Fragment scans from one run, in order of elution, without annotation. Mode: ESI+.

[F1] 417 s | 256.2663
ProductMz	Height
80.9467	7
81.0691	7
88.0781	17
102.0949	6
117.1074	8
154.0462	5
164.9758	9
200.0496	6
211.1085	7
213.0797	6
232.9555	5
237.2253	9
238.0986	7
256.2696	100

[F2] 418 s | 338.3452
ProductMz	Height
83.0884	23
107.9725	29
120.9897	27
151.1545	28
176.0384	20
191.8733	26
207.0270	22
212.2138	19
235.9148	17
241.9698	20
253.9351	19
257.1953	18
272.1362	13
299.1286	19
330.1243	19
336.2859	17
336.3410	16
338.3404	100

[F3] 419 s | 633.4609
ProductMz	Height
107.9719	6
125.0974	7
138.0540	6
140.0660	7
146.9716	10
204.0825	12
258.9406	5
264.2681	8
437.2110	6
454.0557	7
455.8713	8
467.0420	8
495.4659	8
503.2318	10
513.3343	8
538.9226	5
564.5204	8
566.9127	6
630.3479	6
630.5089	6
631.3682	6
633.4603	100

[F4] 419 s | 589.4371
ProductMz	Height
200.1098	7
204.0885	7
248.0180	8
265.0102	5
269.1934	8
274.0999	7
304.2261	6
321.9283	7
335.9726	8
345.2380	9
365.1330	9
385.8905	7
460.0049	6
469.6857	5
479.9409	5
519.2759	16
532.3873	8
544.1656	6
559.0457	9
560.7714	8
570.0656	9
589.4312	100

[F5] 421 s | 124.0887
ProductMz	Height
83.0582	3
124.0885	100

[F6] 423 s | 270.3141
ProductMz	Height
85.0676	100
85.1028	43
149.1066	38
149.9864	29
150.0761	34
151.9999	47
209.0372	40
224.9597	31
230.1557	78
243.0503	53
247.2371	29
249.2508	38
255.1617	31

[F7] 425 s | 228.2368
ProductMz	Height
158.9670	16
171.0658	5
177.9829	5
204.9721	6
210.2341	6
214.1349	9
221.1554	9
224.9462	4
228.2355	100

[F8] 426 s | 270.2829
ProductMz	Height
85.1019	20
156.0903	14
230.1353	15
230.1581	15
231.0725	25
253.0388	19
270.2818	100

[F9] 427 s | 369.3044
ProductMz	Height
80.9500	9
81.0692	8
123.0458	5
181.0846	10
189.1674	7
203.9683	5
207.9861	6
212.1174	6
223.0980	9
229.1987	5
262.2555	5
267.0377	7
309.1589	12
333.3008	10
367.1445	6
367.2241	7
369.3069	100

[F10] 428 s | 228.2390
ProductMz	Height
74.9950	83
90.9760	58
97.1017	53
121.0977	81
137.0337	75
144.1081	58
154.1248	69
188.9268	53
195.0567	100
213.1185	50
221.1527	94

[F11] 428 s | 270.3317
ProductMz	Height
85.0982	77
159.0229	28
228.0012	21
228.2333	100
229.2155	24
230.1401	21
231.0968	22
252.2226	19
254.2549	34
261.1181	19

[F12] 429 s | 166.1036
ProductMz	Height
81.0428	11
82.0280	7
107.1288	5
108.0686	6
124.0875	69
125.0745	15
148.0882	7
149.0787	4
150.0682	3
151.0042	3
166.1018	100

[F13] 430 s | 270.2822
ProductMz	Height
80.9485	4
83.0868	5
85.1029	3
95.0716	5
125.0011	5
140.9574	3
147.1171	3
148.0810	4
149.0990	4
152.0067	4
164.9336	4
169.0900	5
171.0270	5
185.1387	4
190.0057	5
222.0858	6
228.2283	4
230.1461	6
235.1539	4
251.1929	4
254.2351	6
270.2821	100

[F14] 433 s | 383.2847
ProductMz	Height
121.1015	5
128.1098	7
138.0694	5
139.0791	5
142.0389	6
145.0439	6
146.0639	8
164.9163	6
168.0366	7
211.1003	10
276.2524	8
281.1395	5
289.1058	7
309.1687	6
317.1850	8
340.8702	6
364.1912	7
381.1282	12
381.2930	5
383.2824	100

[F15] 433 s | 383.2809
ProductMz	Height
83.0843	8
87.0450	10
94.8753	5
97.0673	5
99.0811	6
117.0915	4
142.0854	6
144.1594	3
178.0928	3
193.0180	4
202.0200	6
221.1572	5
266.9202	3
292.9384	5
326.8485	4
381.1380	8
381.2330	4
381.3408	3
383.2844	100

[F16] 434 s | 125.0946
ProductMz	Height
84.9613	100

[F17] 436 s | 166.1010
ProductMz	Height
123.0923	4
124.0895	100
124.1527	6
125.0754	13
150.0752	6
166.0991	42

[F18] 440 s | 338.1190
ProductMz	Height
132.9914	10
161.0969	7
184.0735	8
184.9825	12
220.9352	9
280.1614	11
322.0393	9
336.2043	10
338.1171	100

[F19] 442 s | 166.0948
ProductMz	Height
81.0421	22
123.9894	11
124.0880	100
126.0661	22

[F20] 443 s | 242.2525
ProductMz	Height
82.9455	10
101.0592	8
107.9713	16
123.0943	15
125.0313	11
126.0301	7
144.0993	15
146.1208	12
157.0276	16
199.8902	7
200.1076	9
201.0248	10
213.9858	12
218.0423	12
223.0968	8
239.9441	9
242.2533	100

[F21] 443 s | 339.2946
ProductMz	Height
125.0954	5
293.0576	6
295.2536	7
337.0365	6
337.1134	100

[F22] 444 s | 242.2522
ProductMz	Height
85.1021	15
114.1398	15
124.1123	17
126.0219	12
182.8974	13
195.9751	15
202.1333	10
219.0487	12
225.1201	13
242.2532	100

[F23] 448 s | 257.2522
ProductMz	Height
83.0866	11
85.1065	6
87.0445	15
89.0620	6
90.0627	7
103.0751	6
104.0766	9
109.0186	7
112.0845	7
113.1332	7
115.0614	7
123.1175	5
132.0668	5
187.1668	6
203.0999	5
215.2037	10
217.1472	6
219.2312	9
240.1366	5
257.2522	100

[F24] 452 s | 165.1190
ProductMz	Height
107.0612	5
108.0071	7
122.0627	10
124.0605	5
124.0900	100
125.0905	5
134.0645	5
148.0877	8

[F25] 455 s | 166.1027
ProductMz	Height
81.0432	6
120.0807	3
123.0956	4
124.0890	87
125.0716	6
125.0885	4
126.0899	5
143.9893	4
148.0910	7
149.0704	4
166.1008	100

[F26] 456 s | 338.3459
ProductMz	Height
184.0794	70
184.8794	52
197.0635	59
198.0918	66
219.1429	39
228.2431	73
256.1274	41
277.1800	55
279.1677	43
321.3060	98
335.1062	75
338.3510	100

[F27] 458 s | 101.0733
ProductMz	Height
83.0891	12
101.0724	100

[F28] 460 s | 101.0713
ProductMz	Height
83.0862	13
101.0717	100

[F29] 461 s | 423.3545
ProductMz	Height
90.9722	5
105.0701	6
117.0744	6
131.0941	5
154.9984	6
158.9657	5
179.0683	7
195.1229	13
216.9257	6
226.9492	6
233.0281	6
233.1012	5
268.1582	6
309.1022	5
320.8686	5
329.1898	5
335.1048	6
351.1906	6
392.8198	6
405.2643	7
421.2364	5
423.3508	100

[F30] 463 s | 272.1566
ProductMz	Height
145.0663	5
146.0961	5
156.0309	7
190.0945	5
191.0901	6
200.0890	6
214.1140	6
229.1616	6
230.1431	11
231.1271	6
239.1341	9
243.1098	5
254.2685	8
255.1154	10
256.2615	7
270.2845	100
272.1588	36

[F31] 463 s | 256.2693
ProductMz	Height
84.0800	3
85.0955	6
93.0689	3
128.9557	3
171.9993	3
189.0174	3
229.1327	4
233.9018	3
239.1068	3
256.2680	100

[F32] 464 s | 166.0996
ProductMz	Height
84.9631	4
121.0774	4
124.0892	88
125.0736	8
166.1006	100

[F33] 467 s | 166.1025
ProductMz	Height
83.0619	6
124.0881	100
125.0783	8
144.0045	4
166.1014	81

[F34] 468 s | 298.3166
ProductMz	Height
116.9620	9
123.1267	8
158.0745	7
162.1425	5
163.1143	5
184.8905	5
256.1379	9
256.2754	15
258.1385	5
276.8416	5
298.3169	100

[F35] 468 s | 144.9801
ProductMz	Height
85.0408	20
86.0466	10
98.1028	10
103.0512	10
104.0454	16
121.9673	100
122.9725	5
123.9730	9
131.9677	8
135.9701	7
144.9834	53

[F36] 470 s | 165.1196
ProductMz	Height
83.0630	18
107.0626	7
120.0574	7
124.0887	100
125.0836	18
137.9861	6
148.0856	5
149.0739	9
149.0957	11
165.1190	29

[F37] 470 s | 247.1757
ProductMz	Height
80.9534	6
107.9711	7
122.9911	6
124.0903	100
125.0920	11
188.9848	4
190.1030	8
219.9936	8
247.1729	12

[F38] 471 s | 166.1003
ProductMz	Height
81.0412	11
83.0616	4
84.0467	9
107.0614	7
123.0962	5
124.0895	89
125.0856	17
148.0925	5
166.1025	100

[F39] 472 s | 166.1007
ProductMz	Height
83.0633	6
84.0464	7
107.0613	10
124.0904	86
125.0714	4
125.0892	5
126.0767	7
148.0886	4
149.0706	5
166.1011	100

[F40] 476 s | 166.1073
ProductMz	Height
81.0436	7
85.0404	7
124.0888	100
125.0858	10
148.0884	10

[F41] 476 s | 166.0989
ProductMz	Height
124.0888	100
125.0694	7
149.0736	5
166.1016	95

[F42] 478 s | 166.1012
ProductMz	Height
83.0627	7
84.0450	7
124.0882	100
125.0932	9
149.0893	5
166.1008	96

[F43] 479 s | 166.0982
ProductMz	Height
84.0413	2
85.0519	2
108.0430	2
109.0758	2
120.0830	2
124.0519	4
124.0908	48
125.0665	3
125.0875	6
126.0800	2
126.0990	2
133.9796	2
147.0734	2
148.0911	2
166.1005	100

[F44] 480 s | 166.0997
ProductMz	Height
81.0430	3
98.0646	5
124.0890	70
125.0771	5
125.0892	5
136.0474	4
148.0905	6
149.1078	3
151.0140	4
166.1022	100

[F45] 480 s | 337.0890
ProductMz	Height
80.9330	55
150.0790	90
167.0723	42
172.0905	63
180.9581	55
197.1082	45
198.1840	61
215.1859	50
282.1424	74
307.1507	58
319.1332	100
326.9232	61
333.3737	42
335.1573	55
335.1864	47
335.2071	66

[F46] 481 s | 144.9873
ProductMz	Height
85.0414	17
103.9471	6
104.0472	16
121.9685	100
122.9656	6
123.9682	6
131.9624	7

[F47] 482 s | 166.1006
ProductMz	Height
81.0442	8
107.0626	4
124.0901	96
148.0934	13
150.0693	4
166.1009	100

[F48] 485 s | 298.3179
ProductMz	Height
81.0712	10
85.0922	8
90.9772	7
102.0955	7
161.9993	5
162.9100	6
184.1448	7
184.8881	8
193.1015	7
227.1397	6
250.8750	8
252.8744	8
258.1633	7
280.2613	8
295.1252	7
298.3180	100

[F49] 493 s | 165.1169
ProductMz	Height
83.0580	6
84.0833	7
120.0583	4
123.0578	5
124.0909	100
125.0770	6
125.1058	6
147.0802	7
148.0885	15
149.0923	6
165.1161	15

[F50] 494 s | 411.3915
ProductMz	Height
80.9486	6
104.0074	6
109.1038	100
127.1157	6
139.1469	11
159.0577	8
161.0872	5
177.0138	6
179.1856	5
195.1060	5
210.0872	5
216.9238	8
232.8761	5
242.9343	7
249.2636	5
267.2739	6
305.9632	8
342.0213	6
344.7810	5
409.0521	5
409.1918	5

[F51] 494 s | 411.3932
ProductMz	Height
109.1029	100
110.1086	13
123.1204	6
127.1146	27
164.0744	5
177.0977	4
221.0845	5
244.1390	6
281.9179	5
292.1977	5
301.1496	5
392.3605	6
393.3812	9
409.2406	4
411.3968	8

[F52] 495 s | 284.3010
ProductMz	Height
84.0837	6
134.0879	5
154.0982	5
158.9666	6
184.0822	9
220.8634	7
256.2664	7
282.2945	7
284.3007	100

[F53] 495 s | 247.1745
ProductMz	Height
120.9878	5
124.0906	100
125.0987	8
143.0634	6
148.0873	9
149.0950	7
162.0474	5
165.1200	6

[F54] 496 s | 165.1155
ProductMz	Height
104.9969	6
107.0624	4
124.0907	100
125.0751	4
125.0890	7
126.0860	5
137.0761	8
147.0915	4
148.0888	21
165.1183	50

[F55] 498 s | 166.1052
ProductMz	Height
83.0612	5
84.0476	6
107.0605	3
124.0886	69
125.0704	6
148.0941	4
161.0131	3
166.1022	100

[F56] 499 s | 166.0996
ProductMz	Height
81.0800	3
84.0467	4
106.1028	4
107.0612	4
124.0901	77
125.0562	3
125.0870	11
148.0783	3
149.0782	8
166.1016	100

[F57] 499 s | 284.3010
ProductMz	Height
83.0876	6
141.1750	6
148.0888	5
158.9631	5
171.0958	4
185.0898	5
216.9240	11
224.1176	5
237.0308	5
261.8944	4
266.2956	6
267.1025	6
279.9082	5
284.3027	100

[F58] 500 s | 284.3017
ProductMz	Height
80.9479	3
90.9778	3
98.0971	2
123.1215	3
138.1055	1
140.8388	2
184.8968	2
201.1689	2
216.9298	4
266.1057	1
266.2883	2
268.3076	2
284.3018	100

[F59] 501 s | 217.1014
ProductMz	Height
80.9489	100
90.9763	77
118.0866	70
135.0939	48
136.0891	52
145.0809	61
175.1146	89
176.1292	39

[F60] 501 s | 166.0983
ProductMz	Height
81.0456	5
84.0456	8
124.0537	6
124.0904	100
125.0916	9
138.0672	4
149.0724	4
151.0126	5

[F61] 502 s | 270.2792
ProductMz	Height
85.1041	16
86.0918	12
116.0315	18
123.0537	10
148.0899	33
149.0635	16
181.0143	17
184.8939	15
195.1628	15
200.9583	15
226.0474	13
228.1316	11
230.1486	100
231.1267	27
243.1299	15

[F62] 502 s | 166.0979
ProductMz	Height
83.0656	5
84.0438	4
124.0899	100
125.0844	7
148.0877	11
150.0688	5

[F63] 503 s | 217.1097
ProductMz	Height
80.9475	5
90.9776	12
131.0654	7
134.0711	7
146.0722	7
154.1262	8
162.0605	9
173.9934	7
217.1098	100

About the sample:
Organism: Homo sapiens
MS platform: impact
Study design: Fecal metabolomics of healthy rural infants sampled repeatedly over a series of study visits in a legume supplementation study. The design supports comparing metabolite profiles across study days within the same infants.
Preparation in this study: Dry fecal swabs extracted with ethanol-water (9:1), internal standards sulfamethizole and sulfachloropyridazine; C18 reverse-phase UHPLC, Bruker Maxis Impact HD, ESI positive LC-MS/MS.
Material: feces
Time: day 6
Clinical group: healthy
Method: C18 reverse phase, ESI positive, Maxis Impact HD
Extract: ethanol-water (9:1)
Study: Malawi Legume Study
Keywords: Stool, metabolomics
